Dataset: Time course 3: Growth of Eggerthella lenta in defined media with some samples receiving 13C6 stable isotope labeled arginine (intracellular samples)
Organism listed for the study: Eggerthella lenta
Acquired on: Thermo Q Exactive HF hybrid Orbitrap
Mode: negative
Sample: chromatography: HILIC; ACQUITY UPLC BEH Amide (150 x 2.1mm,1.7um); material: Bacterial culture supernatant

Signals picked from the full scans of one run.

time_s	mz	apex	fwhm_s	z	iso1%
290	309.047	9.2e3	12	-	-
290	306.859	8.4e3	7	-	-
290	242.176	8.3e3	10	-	-
290	152.001	7.8e3	8	-	-
291	192.933	3.0e4	47	-	-
291	267.875	2.5e4	54	-	-
291	484.791	1.7e4	10	-	-
291	417.855	1.1e4	5	-	-
291	202.998	8.4e3	5	-	-
291	106.009	7.4e3	5	-	-
292	210.060	1.1e4	34	-	-
293	91.020	4.9e4	8	-	-
293	110.025	1.0e4	12	-	-
293	256.822	8.3e3	3	-	-
293	488.767	7.2e3	12	-	-
293	140.986	5.2e4	6	-	-
293	482.790	2.1e4	62	-	-
293	190.936	1.7e4	12	-	-
293	184.890	1.5e4	49	-	-
293	103.949	1.1e4	10	-	-
293	350.868	1.1e4	10	-	-
293	425.814	9.9e3	7	-	-
293	405.832	8.4e3	14	-	-
294	187.908	2.4e4	16	-	-
294	189.906	1.5e4	22	-	-
294	390.838	1.4e4	39	-	-
294	118.927	1.3e4	9	-	-
294	128.062	1.1e4	41	-	-
294	306.859	9.3e3	5	-	-
294	499.781	8.4e3	13	-	-
294	167.889	8.4e3	7	-	-
294	472.834	8.3e3	8	-	-
294	216.854	7.4e3	4	-	-
295	112.988	2.5e4	21	-	-
296	170.046	7.7e3	4	-	-
296	118.005	7.2e3	8	-	-
296	357.826	2.1e4	32	-	-
296	150.002	1.1e4	12	-	-
296	137.941	1.1e4	7	-	-
296	206.155	9.6e3	9	-	-
